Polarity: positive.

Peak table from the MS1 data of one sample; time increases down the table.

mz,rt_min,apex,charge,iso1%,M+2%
672.640,16.56,1.6e1,-,-,-
355.289,16.56,1.3e1,-,-,-
251.186,16.56,7.1e0,-,-,-
720.763,16.56,5.1e0,-,-,-
636.638,16.57,2.7e1,-,-,-
103.958,16.57,2.7e1,-,-,-
143.962,16.57,2.6e1,-,-,-
105.954,16.57,1.3e1,-,-,-
542.567,16.57,1.2e1,-,-,-
113.019,16.57,1.1e1,-,-,-
698.677,16.57,7.1e0,-,-,-
562.523,16.57,2.2e1,-,-,-
623.622,16.57,1.4e1,-,-,-
700.703,16.57,1.1e1,-,-,-
110.020,16.57,7.1e0,-,-,-
568.577,16.58,3.2e1,-,-,-
100.510,16.58,2.5e1,-,-,-
603.556,16.58,1.3e1,-,-,-
597.598,16.59,1.6e1,-,-,-
551.548,16.59,1.4e1,-,-,-
149.929,16.59,1.1e1,-,-,-
580.583,16.60,3.5e1,-,-,-
596.615,16.60,2.3e1,-,-,-
250.183,16.60,1.6e1,-,-,-
273.165,16.61,2.5e1,-,-,-
634.647,16.61,2.1e1,-,-,-
575.543,16.61,9.2e0,-,-,-
339.344,16.61,9.1e0,-,-,-
927.271,16.61,7.1e0,-,-,-
506.468,16.61,7.1e0,-,-,-
578.563,16.62,3.3e1,-,-,-
552.558,16.62,3.3e1,-,-,-
688.677,16.62,1.6e1,-,-,-
588.548,16.62,1.6e1,-,-,-
570.602,16.62,1.4e1,-,-,-
124.091,16.62,1.1e1,-,-,-
591.562,16.63,2.2e1,-,-,-
644.602,16.63,1.7e1,-,-,-
618.598,16.63,3.3e1,-,-,-
632.621,16.63,2.7e1,-,-,-
646.631,16.63,2.1e1,-,-,-
616.591,16.63,2.1e1,-,-,-
171.152,16.63,1.1e1,-,-,-
564.543,16.64,2.5e1,-,-,-
664.682,16.64,1.6e1,-,-,-
436.347,16.65,3.7e1,-,-,-
526.531,16.65,2.1e1,-,-,-
577.541,16.65,1.5e1,-,-,-
539.527,16.65,1.2e1,-,-,-
261.152,16.66,2.6e1,-,-,-
105.957,16.66,1.4e1,-,-,-
533.518,16.66,4.2e0,-,-,-
620.626,16.67,2.3e1,-,-,-
158.961,16.67,8.1e0,-,-,-
284.300,16.67,5.1e0,-,-,-
339.353,16.68,1.0e1,-,-,-
653.670,16.68,1.1e1,-,-,-
182.192,16.69,2.8e1,-,-,-
399.321,16.69,1.8e1,-,-,-
605.597,16.69,1.7e1,-,-,-
520.494,16.69,1.3e1,-,-,-
528.561,16.69,7.1e0,-,-,-
640.617,16.70,1.0e1,-,-,-
592.588,16.71,3.1e1,-,-,-
578.567,16.71,3.0e1,-,-,-
636.645,16.71,2.4e1,-,-,-
217.111,16.71,2.2e1,-,-,-
706.707,16.71,9.1e0,-,-,-
566.569,16.72,3.7e1,-,-,-
540.540,16.72,2.7e1,-,-,-
112.019,16.72,2.5e1,-,-,-
576.553,16.72,2.2e1,-,-,-
548.520,16.73,2.7e1,-,-,-
605.582,16.73,1.9e1,-,-,-
549.516,16.73,1.4e1,-,-,-
581.586,16.73,1.1e1,-,-,-
496.468,16.73,1.0e1,-,-,-
573.485,16.73,9.1e0,-,-,-
552.544,16.74,2.2e1,-,-,-
674.658,16.74,1.8e1,-,-,-
595.471,16.74,1.0e1,-,-,-
590.569,16.74,2.3e1,-,-,-
443.337,16.74,2.0e1,-,-,-
554.574,16.75,2.2e1,-,-,-
628.562,16.75,1.7e1,-,-,-
595.612,16.75,1.6e1,-,-,-
600.555,16.75,1.5e1,-,-,-
139.993,16.75,1.4e1,-,-,-
536.514,16.76,2.3e1,-,-,-
580.583,16.77,3.2e1,-,-,-
567.562,16.77,2.2e1,-,-,-
576.543,16.77,2.2e1,-,-,-
616.590,16.77,1.7e1,-,-,-
578.568,16.78,2.4e1,-,-,-
569.586,16.78,1.5e1,-,-,-
157.085,16.78,1.0e1,-,-,-
602.561,16.79,2.1e1,-,-,-
588.545,16.79,2.1e1,-,-,-
560.528,16.79,1.7e1,-,-,-
503.112,16.79,1.7e1,-,-,-
